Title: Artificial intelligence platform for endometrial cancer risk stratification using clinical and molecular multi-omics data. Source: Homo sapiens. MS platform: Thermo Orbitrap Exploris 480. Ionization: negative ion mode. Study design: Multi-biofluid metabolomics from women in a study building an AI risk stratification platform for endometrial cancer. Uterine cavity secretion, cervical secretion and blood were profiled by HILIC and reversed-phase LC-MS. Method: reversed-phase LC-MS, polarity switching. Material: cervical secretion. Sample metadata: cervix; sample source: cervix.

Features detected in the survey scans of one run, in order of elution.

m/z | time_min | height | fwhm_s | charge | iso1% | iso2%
112.052 | 1.04 | 8.6e5 | 5 | - | - | -
222.969 | 1.04 | 7.7e5 | 18 | - | - | -
222.811 | 1.04 | 3.7e5 | 9 | - | - | -
169.899 | 1.04 | 2.8e5 | 5 | - | - | -
256.822 | 1.05 | 4.4e5 | 5 | - | - | -
253.827 | 1.05 | 3.7e5 | 8 | - | - | -
219.845 | 1.06 | 1.8e6 | 5 | - | - | -
259.816 | 1.06 | 1.7e6 | 6 | - | - | -
221.842 | 1.06 | 1.4e6 | 5 | - | - | -
316.739 | 1.06 | 5.2e5 | 5 | - | - | -
168.914 | 1.06 | 5.0e5 | 20 | - | - | -
354.061 | 1.06 | 4.6e5 | 13 | - | - | -
258.819 | 1.06 | 3.4e5 | 5 | - | - | -
252.980 | 1.06 | 3.0e5 | 13 | - | - | -
223.839 | 1.06 | 2.7e5 | 3 | - | - | -
171.027 | 1.07 | 2.7e6 | 15 | - | - | -
224.803 | 1.07 | 6.5e5 | 3 | - | - | -
226.801 | 1.07 | 4.7e5 | 4 | - | - | -
247.014 | 1.10 | 1.6e6 | 15 | - | - | -
174.002 | 1.10 | 5.0e5 | 7 | - | - | -
197.963 | 1.10 | 3.6e5 | 5 | - | - | -
183.848 | 1.10 | 2.9e5 | 9 | - | - | -
262.880 | 1.11 | 7.3e5 | 5 | - | - | -
112.052 | 1.12 | 1.0e6 | 50 | - | - | -
176.981 | 1.12 | 9.4e5 | 31 | - | - | -
247.810 | 1.12 | 5.8e5 | 8 | - | - | -
178.920 | 1.12 | 5.5e5 | 17 | - | - | -
249.808 | 1.12 | 2.6e5 | 7 | - | - | -
933.866 | 1.12 | 2.6e5 | 6 | - | - | -
171.015 | 1.13 | 5.0e5 | 15 | - | - | -
184.886 | 1.13 | 4.1e5 | 29 | - | - | -
878.855 | 1.14 | 5.9e5 | 5 | - | - | -
202.965 | 1.14 | 4.4e5 | 15 | - | - | -
178.880 | 1.15 | 2.6e6 | 6 | - | - | -
193.950 | 1.15 | 1.0e6 | 7 | - | - | -
156.991 | 1.15 | 4.6e5 | 29 | - | - | -
288.120 | 1.15 | 2.7e5 | 11 | - | - | -
180.879 | 1.16 | 1.1e6 | 6 | - | - | -
351.557 | 1.16 | 1.0e6 | 11 | - | - | -
261.942 | 1.16 | 9.4e5 | 31 | - | - | -
254.991 | 1.16 | 8.3e5 | 21 | - | - | -
212.090 | 1.16 | 7.9e5 | 10 | - | - | -
554.123 | 1.16 | 5.9e5 | 9 | 1 | 20 | -
386.033 | 1.16 | 4.6e5 | 15 | - | - | -
599.194 | 1.16 | 3.6e5 | 11 | 1 | 25 | -
131.035 | 1.16 | 3.0e5 | 7 | - | - | -
303.952 | 1.17 | 6.4e5 | 37 | - | - | -
155.874 | 1.17 | 6.3e5 | 11 | - | - | -
188.046 | 1.17 | 4.9e5 | 10 | - | - | -
157.872 | 1.17 | 4.8e5 | 9 | - | - | -
231.027 | 1.17 | 4.5e5 | 10 | - | - | -
115.040 | 1.18 | 2.5e6 | 3 | 1 | 4 | -
124.015 | 1.18 | 3.7e5 | 10 | - | - | -
224.980 | 1.18 | 3.2e5 | 11 | - | - | -
113.989 | 1.20 | 3.1e6 | 13 | - | - | -
178.978 | 1.20 | 5.2e5 | 31 | - | - | -
168.018 | 1.20 | 2.8e5 | 7 | - | - | -
352.059 | 1.20 | 2.7e5 | 13 | - | - | -
103.040 | 1.21 | 1.4e6 | 5 | - | - | -
112.980 | 1.21 | 9.8e5 | 6 | - | - | -
362.051 | 1.21 | 6.4e5 | 11 | - | - | -
194.956 | 1.21 | 5.4e5 | 35 | - | - | -
286.026 | 1.21 | 3.5e5 | 12 | - | - | -
175.025 | 1.21 | 3.2e5 | 17 | - | - | -
238.025 | 1.21 | 3.1e5 | 8 | - | - | -
186.883 | 1.21 | 2.7e5 | 24 | - | - | -
194.989 | 1.22 | 3.0e6 | 20 | - | - | -
520.910 | 1.22 | 2.3e6 | 5 | 1 | 8 | -
99.006 | 1.22 | 9.9e5 | 13 | - | - | -
536.884 | 1.22 | 3.8e5 | 9 | - | - | -
180.067 | 1.23 | 2.6e6 | 9 | 1 | 13 | -
112.981 | 1.23 | 1.0e6 | 7 | - | - | -
656.885 | 1.23 | 3.8e5 | 5 | - | - | -
202.049 | 1.23 | 2.9e5 | 9 | - | - | -
264.934 | 1.24 | 9.3e5 | 9 | - | - | -
226.978 | 1.24 | 5.8e5 | 14 | - | - | -
262.070 | 1.24 | 3.7e5 | 8 | - | - | -
671.078 | 1.25 | 1.1e6 | 9 | 1 | 25 | 21
114.990 | 1.25 | 6.9e5 | 9 | - | - | -
331.072 | 1.25 | 5.0e5 | 11 | - | - | -
735.049 | 1.25 | 3.5e5 | 11 | - | - | -
70.348 | 1.25 | 3.1e5 | 5 | - | - | -
259.130 | 1.25 | 2.8e5 | 7 | - | - | -
328.059 | 1.25 | 2.7e5 | 12 | - | - | -
280.978 | 1.25 | 2.6e5 | 25 | - | - | -
677.090 | 1.26 | 2.5e6 | 9 | 1 | 25 | 13
649.097 | 1.26 | 1.1e6 | 9 | 1 | 32 | 21
693.064 | 1.26 | 8.6e5 | 8 | 1 | 23 | -
200.013 | 1.26 | 5.0e5 | 6 | - | - | -
296.063 | 1.26 | 4.1e5 | 8 | - | - | -
145.098 | 1.26 | 3.3e5 | 31 | - | - | -
759.092 | 1.26 | 2.9e5 | 9 | - | - | -
272.089 | 1.27 | 2.2e6 | 10 | 1 | 12 | -
304.061 | 1.27 | 1.6e6 | 10 | - | - | -
327.051 | 1.27 | 1.6e6 | 9 | 2 | 35 | -
117.019 | 1.27 | 1.2e6 | 6 | - | - | -
338.048 | 1.27 | 1.0e6 | 8 | - | - | -
306.076 | 1.27 | 1.0e6 | 13 | 1 | 26 | 12
262.025 | 1.27 | 5.3e5 | 12 | - | - | -
665.062 | 1.27 | 4.5e5 | 7 | - | - | -
101.002 | 1.27 | 4.2e5 | 19 | - | - | -
753.076 | 1.27 | 4.0e5 | 9 | 1 | 33 | -
687.046 | 1.27 | 3.6e5 | 8 | - | - | -
254.078 | 1.27 | 2.9e5 | 9 | - | - | -
222.850 | 1.27 | 2.7e5 | 28 | - | - | -
663.091 | 1.27 | 2.6e5 | 4 | - | - | -
192.959 | 1.28 | 1.7e6 | 35 | - | - | -
112.988 | 1.28 | 1.6e6 | 4 | - | - | -
347.040 | 1.28 | 1.5e6 | 13 | 1 | 15 | -
324.042 | 1.28 | 6.2e5 | 9 | - | - | -
326.043 | 1.28 | 5.9e5 | 11 | - | - | -
388.065 | 1.28 | 4.6e5 | 23 | - | - | -
317.058 | 1.28 | 4.5e5 | 6 | - | - | -
222.030 | 1.28 | 3.7e5 | 11 | - | - | -
335.036 | 1.28 | 3.0e5 | 10 | - | - | -
135.031 | 1.30 | 1.1e6 | 9 | - | - | -
112.991 | 1.30 | 7.3e5 | 8 | - | - | -
165.075 | 1.30 | 3.4e5 | 11 | - | - | -
219.019 | 1.31 | 8.1e5 | 13 | - | - | -
479.108 | 1.31 | 4.2e5 | 7 | - | - | -
220.853 | 1.31 | 3.9e5 | 29 | - | - | -
369.022 | 1.31 | 2.8e5 | 12 | - | - | -
164.072 | 1.33 | 2.9e6 | 13 | - | - | -
210.928 | 1.33 | 2.6e5 | 34 | - | - | -
246.075 | 1.34 | 6.8e5 | 13 | - | - | -
208.931 | 1.35 | 7.9e5 | 149 | - | - | -
147.045 | 1.35 | 3.0e5 | 14 | - | - | -
103.040 | 1.37 | 2.8e6 | 8 | - | - | -
117.019 | 1.38 | 2.8e6 | 9 | 1 | 6 | -
73.029 | 1.38 | 1.0e6 | 8 | - | - | -
283.029 | 1.38 | 7.4e5 | 139 | - | - | -
362.982 | 1.38 | 2.7e5 | 32 | - | - | -
365.031 | 1.39 | 3.0e5 | 109 | - | - | -
303.035 | 1.44 | 8.6e5 | 14 | - | - | -
151.026 | 1.45 | 1.3e6 | 7 | 1 | 5 | -
650.038 | 1.46 | 3.2e5 | 13 | - | - | -
239.015 | 1.46 | 2.6e5 | 10 | - | - | -
92.928 | 1.47 | 7.8e5 | 20 | - | - | -
566.051 | 1.47 | 7.7e5 | 15 | 1 | 37 | -
428.060 | 1.47 | 5.5e5 | 7 | - | - | -
359.015 | 1.47 | 3.3e5 | 127 | - | - | -
404.015 | 1.47 | 3.0e5 | 7 | - | - | -
160.999 | 1.47 | 2.8e5 | 10 | - | - | -
628.056 | 1.48 | 1.3e6 | 14 | 1 | 22 | 7
203.023 | 1.48 | 9.0e5 | 137 | - | - | -
202.026 | 1.48 | 8.3e5 | 124 | - | - | -
563.068 | 1.48 | 5.6e5 | 13 | - | - | -
494.047 | 1.48 | 4.0e5 | 15 | - | - | -
368.038 | 1.48 | 3.3e5 | 6 | - | - | -
450.042 | 1.49 | 2.6e5 | 7 | - | - | -
243.062 | 1.51 | 1.5e6 | 6 | 1 | 10 | -
279.039 | 1.52 | 3.2e5 | 5 | - | - | -
587.030 | 1.54 | 7.3e5 | 15 | - | - | -
453.076 | 1.54 | 6.0e5 | 6 | 1 | 20 | -
558.064 | 1.55 | 7.4e5 | 9 | 1 | 17 | -
260.023 | 1.56 | 1.3e6 | 5 | 1 | 27 | -
282.005 | 1.56 | 3.4e5 | 4 | - | - | -
620.020 | 1.56 | 2.7e5 | 10 | - | - | -
121.041 | 1.57 | 4.6e5 | 3 | - | - | -
782.144 | 1.58 | 2.4e6 | 3 | 1 | 32 | 9
229.039 | 1.58 | 2.0e6 | 2 | - | - | -
662.102 | 1.58 | 1.7e6 | 3 | 1 | 43 | 10
73.030 | 1.58 | 1.5e6 | 4 | - | - | -
562.036 | 1.58 | 1.4e6 | 3 | 1 | 17 | -
162.903 | 1.58 | 1.1e6 | 3 | - | - | -
104.025 | 1.58 | 9.4e5 | 2 | - | - | -
185.043 | 1.58 | 7.5e5 | 14 | - | - | -
164.900 | 1.58 | 7.1e5 | 3 | - | - | -
390.568 | 1.58 | 6.7e5 | 4 | 2 | 31 | -
804.126 | 1.58 | 6.7e5 | 4 | - | - | -
219.077 | 1.58 | 6.5e5 | 3 | - | - | -
349.077 | 1.58 | 5.0e5 | 3 | - | - | -
187.109 | 1.58 | 4.1e5 | 3 | - | - | -
201.125 | 1.58 | 4.1e5 | 3 | - | - | -
602.041 | 1.58 | 3.9e5 | 3 | - | - | -
95.025 | 1.58 | 3.9e5 | 4 | - | - | -
231.135 | 1.58 | 3.6e5 | 3 | - | - | -
94.030 | 1.58 | 3.3e5 | 3 | - | - | -
258.146 | 1.58 | 3.0e5 | 3 | - | - | -
215.054 | 1.58 | 2.8e5 | 3 | - | - | -
142.051 | 1.58 | 2.7e5 | 3 | - | - | -
115.040 | 1.59 | 2.2e6 | 7 | - | - | -
426.022 | 1.59 | 1.4e6 | 174 | - | - | -
92.025 | 1.59 | 5.8e5 | 3 | - | - | -
118.041 | 1.59 | 4.2e5 | 3 | - | - | -
106.041 | 1.59 | 2.6e5 | 3 | - | - | -
282.084 | 1.62 | 1.5e6 | 4 | 1 | 11 | -
365.135 | 1.62 | 9.1e5 | 4 | 1 | 21 | -
369.590 | 1.62 | 3.1e5 | 6 | - | - | -
245.114 | 1.62 | 2.7e5 | 5 | - | - | -
78.959 | 1.63 | 2.5e6 | 8 | - | - | -
227.104 | 1.63 | 2.7e5 | 5 | - | - | -
144.046 | 1.64 | 2.8e5 | 5 | - | - | -
98.956 | 1.65 | 9.2e5 | 8 | - | - | -
190.051 | 1.65 | 6.6e5 | 5 | - | - | -
207.078 | 1.65 | 3.2e5 | 5 | - | - | -
289.081 | 1.65 | 3.1e5 | 4 | - | - | -
146.061 | 1.65 | 2.7e5 | 5 | - | - | -
198.041 | 1.66 | 3.0e5 | 4 | - | - | -
73.029 | 1.67 | 7.7e5 | 3 | - | - | -
376.118 | 1.67 | 3.7e5 | 5 | - | - | -
116.929 | 1.69 | 2.5e6 | 55 | - | - | -
200.014 | 1.69 | 2.2e6 | 8 | 1 | 6 | 6
147.045 | 1.69 | 1.6e6 | 5 | 1 | 11 | -
322.061 | 1.69 | 1.0e6 | 5 | 1 | 13 | -
338.989 | 1.69 | 2.7e5 | 45 | - | - | -
132.868 | 1.69 | 2.6e5 | 74 | - | - | -
78.959 | 1.71 | 2.3e6 | 4 | - | - | -
222.030 | 1.71 | 8.6e5 | 5 | - | - | -
73.029 | 1.71 | 8.4e5 | 6 | - | - | -
116.972 | 1.71 | 8.2e5 | 7 | - | - | -
131.035 | 1.71 | 4.7e5 | 6 | - | - | -
144.067 | 1.71 | 3.8e5 | 7 | - | - | -
306.084 | 1.71 | 3.6e5 | 4 | - | - | -
351.133 | 1.71 | 3.5e5 | 3 | - | - | -
284.021 | 1.71 | 3.4e5 | 4 | - | - | -
328.078 | 1.71 | 3.1e5 | 5 | - | - | -
338.033 | 1.71 | 2.8e5 | 5 | - | - | -
78.959 | 1.73 | 2.1e6 | 3 | - | - | -
98.956 | 1.73 | 1.1e6 | 5 | - | - | -
259.130 | 1.77 | 2.9e5 | 5 | - | - | -
73.029 | 1.83 | 6.2e5 | 5 | - | - | -
93.009 | 1.83 | 5.7e5 | 5 | - | - | -
117.056 | 1.83 | 5.7e5 | 9 | - | - | -
260.873 | 1.83 | 3.0e5 | 50 | - | - | -
148.953 | 1.85 | 9.1e5 | 4 | - | - | -
116.025 | 1.85 | 2.9e5 | 4 | - | - | -
178.951 | 1.86 | 5.0e5 | 53 | - | - | -
260.954 | 1.86 | 3.7e5 | 58 | - | - | -
98.956 | 1.87 | 1.2e6 | 9 | - | - | -
753.997 | 1.87 | 4.0e5 | 11 | 1 | 24 | -
106.041 | 1.87 | 3.8e5 | 5 | - | - | -
729.953 | 1.87 | 3.5e5 | 10 | - | - | -
216.909 | 1.90 | 3.8e5 | 42 | - | - | -
236.992 | 1.91 | 1.0e6 | 245 | - | - | -
78.959 | 1.92 | 2.0e6 | 7 | - | - | -
282.948 | 1.92 | 9.8e5 | 84 | - | - | -
358.933 | 1.92 | 3.5e5 | 61 | - | - | -
112.986 | 1.93 | 1.8e6 | 10 | - | - | -
98.956 | 1.93 | 1.2e6 | 4 | - | - | -
116.972 | 1.94 | 8.0e5 | 18 | - | - | -
178.973 | 1.94 | 3.7e5 | 137 | - | - | -
200.945 | 1.96 | 2.0e6 | 68 | 1 | 3 | 5
78.959 | 1.96 | 2.0e6 | 4 | - | - | -
276.931 | 1.96 | 8.2e5 | 67 | - | - | -
178.963 | 1.98 | 3.5e5 | 55 | - | - | -
96.970 | 1.99 | 2.7e6 | 5 | - | - | -
98.956 | 1.99 | 1.1e6 | 3 | - | - | -
254.949 | 1.99 | 3.7e5 | 64 | - | - | -
448.004 | 1.99 | 2.7e5 | 83 | - | - | -
210.900 | 2.00 | 5.4e5 | 92 | - | - | -
194.928 | 2.01 | 7.5e5 | 65 | - | - | -
116.929 | 2.03 | 2.5e6 | 8 | - | - | -
98.964 | 2.03 | 2.6e5 | 50 | - | - | -
96.970 | 2.05 | 2.5e6 | 5 | - | - | -
98.956 | 2.05 | 1.1e6 | 9 | - | - | -
117.056 | 2.08 | 1.4e6 | 12 | 1 | 6 | -
73.029 | 2.09 | 5.0e5 | 34 | - | - | -
78.959 | 2.11 | 1.8e6 | 15 | - | - | -
961.896 | 2.12 | 3.9e5 | 13 | 1 | 31 | -
96.964 | 2.13 | 3.5e5 | 7 | - | - | -
126.905 | 2.14 | 1.2e6 | 8 | - | - | -
604.070 | 2.14 | 3.4e5 | 51 | - | - | -
901.875 | 2.15 | 4.5e5 | 11 | 1 | 36 | -
97.767 | 2.15 | 4.0e5 | 12 | - | - | -
96.970 | 2.17 | 2.4e6 | 7 | - | - | -
917.841 | 2.18 | 6.5e5 | 12 | 1 | 23 | -
98.956 | 2.19 | 1.0e6 | 9 | - | - | -
318.995 | 2.19 | 2.6e5 | 112 | - | - | -
116.929 | 2.24 | 2.7e6 | 13 | - | - | -
174.947 | 2.24 | 2.8e5 | 125 | - | - | -
116.928 | 2.30 | 2.8e6 | 7 | - | - | -
116.972 | 2.32 | 8.8e5 | 21 | - | - | -
364.950 | 2.34 | 3.1e5 | 76 | - | - | -
134.047 | 2.35 | 3.8e5 | 56 | - | - | -
116.928 | 2.42 | 2.9e6 | 6 | - | - | -
78.959 | 2.49 | 1.5e6 | 7 | - | - | -
116.928 | 2.51 | 2.8e6 | 5 | - | - | -
78.959 | 2.58 | 1.6e6 | 8 | - | - | -
98.956 | 2.58 | 8.4e5 | 42 | - | - | -
97.767 | 2.61 | 1.4e6 | 5 | - | - | -
220.996 | 2.61 | 4.4e5 | 240 | - | - | -
116.928 | 2.62 | 3.0e6 | 5 | - | - | -
96.970 | 2.66 | 2.1e6 | 9 | - | - | -
878.852 | 2.66 | 5.0e5 | 17 | - | - | -
117.056 | 2.68 | 2.1e6 | 11 | - | - | -
174.992 | 2.69 | 6.3e5 | 147 | - | - | -
116.928 | 2.71 | 3.0e6 | 4 | - | - | -
937.936 | 2.71 | 5.7e5 | 11 | 1 | 29 | -
126.905 | 2.73 | 1.6e6 | 22 | - | - | -
866.880 | 2.73 | 1.1e6 | 19 | - | - | -
877.878 | 2.73 | 6.3e5 | 20 | - | - | -
872.784 | 2.73 | 4.5e5 | 19 | - | - | -
853.833 | 2.73 | 4.5e5 | 24 | - | - | -
390.965 | 2.73 | 3.8e5 | 106 | - | - | -
961.896 | 2.74 | 1.7e6 | 18 | - | - | -
923.919 | 2.74 | 3.7e5 | 17 | - | - | -
983.877 | 2.74 | 3.1e5 | 17 | - | - | -
895.773 | 2.74 | 2.6e5 | 14 | - | - | -
901.875 | 2.75 | 2.3e6 | 17 | - | - | -
917.841 | 2.75 | 1.9e6 | 18 | 1 | 24 | 9
91.098 | 2.75 | 8.7e5 | 17 | - | - | -
381.009 | 2.75 | 8.2e5 | 224 | - | - | -
97.878 | 2.75 | 6.9e5 | 17 | - | - | -
841.853 | 2.75 | 6.9e5 | 16 | - | - | -
937.856 | 2.75 | 2.6e5 | 15 | - | - | -
947.784 | 2.77 | 2.9e6 | 17 | 1 | 21 | 5
909.905 | 2.77 | 1.2e6 | 16 | 1 | 25 | -
95.095 | 2.77 | 7.6e5 | 21 | - | - | -
937.804 | 2.77 | 4.9e5 | 17 | - | - | -
400.998 | 2.77 | 2.9e5 | 148 | - | - | -
933.865 | 2.77 | 2.6e5 | 17 | - | - | -
873.790 | 2.78 | 6.2e5 | 17 | 1 | 26 | -
962.897 | 2.78 | 4.7e5 | 16 | - | - | -
1021.825 | 2.78 | 4.1e5 | 13 | - | - | -
78.959 | 2.79 | 1.4e6 | 6 | - | - | -
116.972 | 2.79 | 7.8e5 | 29 | - | - | -
939.820 | 2.79 | 7.5e5 | 18 | 1 | 25 | -
314.978 | 2.79 | 5.9e5 | 119 | - | - | -
103.920 | 2.79 | 2.7e5 | 135 | - | - | -
883.870 | 2.80 | 7.7e5 | 23 | - | - | -
879.780 | 2.80 | 5.0e5 | 18 | - | - | -
96.970 | 2.81 | 2.1e6 | 10 | - | - | -
218.006 | 2.81 | 1.2e6 | 246 | - | - | -
902.878 | 2.81 | 6.1e5 | 16 | - | - | -
117.929 | 2.81 | 4.8e5 | 86 | - | - | -
817.856 | 2.81 | 4.2e5 | 17 | 1 | 30 | -
276.799 | 2.81 | 3.8e5 | 17 | - | - | -
179.014 | 2.83 | 6.0e5 | 134 | - | - | -
374.992 | 2.83 | 5.3e5 | 180 | - | - | -
219.007 | 2.84 | 3.3e5 | 216 | - | - | -
344.998 | 2.85 | 2.7e5 | 191 | - | - | -
226.932 | 2.90 | 9.3e5 | 125 | - | - | -
201.957 | 2.90 | 3.5e5 | 93 | - | - | -
233.979 | 2.91 | 7.0e5 | 156 | - | - | -
478.985 | 2.92 | 2.6e5 | 99 | - | - | -
166.910 | 2.93 | 3.0e5 | 131 | - | - | -
96.970 | 2.95 | 1.9e6 | 22 | - | - | -
91.030 | 2.95 | 3.3e5 | 4 | - | - | -
304.909 | 2.98 | 2.7e5 | 98 | - | - | -
78.959 | 3.04 | 1.3e6 | 12 | - | - | -
73.029 | 3.05 | 5.4e5 | 30 | - | - | -
350.946 | 3.05 | 3.1e5 | 108 | - | - | -
432.950 | 3.06 | 2.9e5 | 78 | - | - | -
181.051 | 3.09 | 2.7e5 | 19 | - | - | -
230.980 | 3.10 | 6.9e5 | 157 | - | - | -
116.972 | 3.11 | 6.8e5 | 12 | - | - | -
189.957 | 3.12 | 5.2e5 | 131 | - | - | -
165.957 | 3.15 | 3.5e5 | 122 | - | - | -
208.921 | 3.16 | 5.2e5 | 133 | - | - | -
106.041 | 3.16 | 4.2e5 | 7 | - | - | -
396.981 | 3.16 | 3.3e5 | 111 | - | - | -
207.968 | 3.21 | 2.0e6 | 140 | - | - | -
266.089 | 3.22 | 1.7e6 | 7 | 1 | 9 | -
326.111 | 3.22 | 1.5e6 | 7 | 1 | 16 | -
302.066 | 3.22 | 1.4e6 | 7 | 1 | 12 | 35
115.921 | 3.22 | 6.2e5 | 23 | - | - | -
268.942 | 3.25 | 1.8e6 | 137 | - | - | -
116.972 | 3.31 | 8.3e5 | 5 | - | - | -
73.029 | 3.34 | 5.9e5 | 8 | - | - | -
369.590 | 3.34 | 3.5e5 | 27 | - | - | -
129.056 | 3.34 | 3.4e5 | 5 | - | - | -
204.124 | 3.34 | 2.6e5 | 6 | - | - | -
249.978 | 3.35 | 1.5e6 | 113 | 1 | 8 | -
729.953 | 3.35 | 1.2e6 | 5 | 1 | 19 | 33
753.997 | 3.35 | 1.1e6 | 5 | 1 | 24 | -
693.976 | 3.35 | 6.7e5 | 5 | 1 | 23 | -
96.970 | 3.36 | 1.6e6 | 5 | - | - | -
267.934 | 3.36 | 5.6e5 | 75 | - | - | -
225.924 | 3.36 | 4.3e5 | 127 | - | - | -
756.972 | 3.36 | 3.1e5 | 5 | 1 | 27 | -
103.040 | 3.38 | 1.4e6 | 73 | - | - | -
540.054 | 3.40 | 6.0e5 | 17 | 1 | 22 | -
282.084 | 3.40 | 2.6e5 | 10 | - | - | -
664.117 | 3.41 | 3.0e5 | 6 | 1 | 34 | -
227.104 | 3.41 | 2.9e5 | 7 | - | - | -
1020.950 | 3.42 | 5.9e5 | 3 | 2 | 122 | -
588.075 | 3.43 | 3.1e5 | 33 | 1 | 21 | -
96.970 | 3.44 | 1.5e6 | 6 | - | - | -
158.082 | 3.44 | 1.4e6 | 5 | 1 | 10 | -
202.108 | 3.44 | 1.4e6 | 6 | 1 | 12 | -
819.873 | 3.45 | 2.0e6 | 6 | 1 | 24 | 6
285.086 | 3.45 | 1.7e6 | 5 | 1 | 16 | -
882.868 | 3.45 | 1.6e6 | 5 | 1 | 21 | -
880.897 | 3.45 | 1.6e6 | 6 | 1 | 21 | -
78.959 | 3.45 | 1.2e6 | 10 | - | - | -
225.065 | 3.45 | 9.9e5 | 5 | 1 | 16 | -
598.368 | 3.45 | 9.4e5 | 3 | 1 | 30 | -
865.878 | 3.45 | 6.5e5 | 5 | 1 | 28 | -
307.068 | 3.45 | 4.2e5 | 5 | - | - | -
116.051 | 3.45 | 3.0e5 | 4 | - | - | -
566.065 | 3.46 | 3.1e5 | 5 | - | - | -
893.910 | 3.48 | 7.9e5 | 4 | 1 | 28 | -
929.886 | 3.48 | 4.9e5 | 4 | 1 | 23 | 36
891.857 | 3.48 | 4.1e5 | 4 | - | - | -
953.930 | 3.48 | 3.8e5 | 4 | 1 | 32 | -
304.063 | 3.48 | 3.3e5 | 7 | - | - | -
134.047 | 3.49 | 3.0e6 | 7 | 1 | 6 | -
266.089 | 3.49 | 9.9e5 | 7 | 1 | 10 | -
302.066 | 3.49 | 8.4e5 | 7 | - | - | -
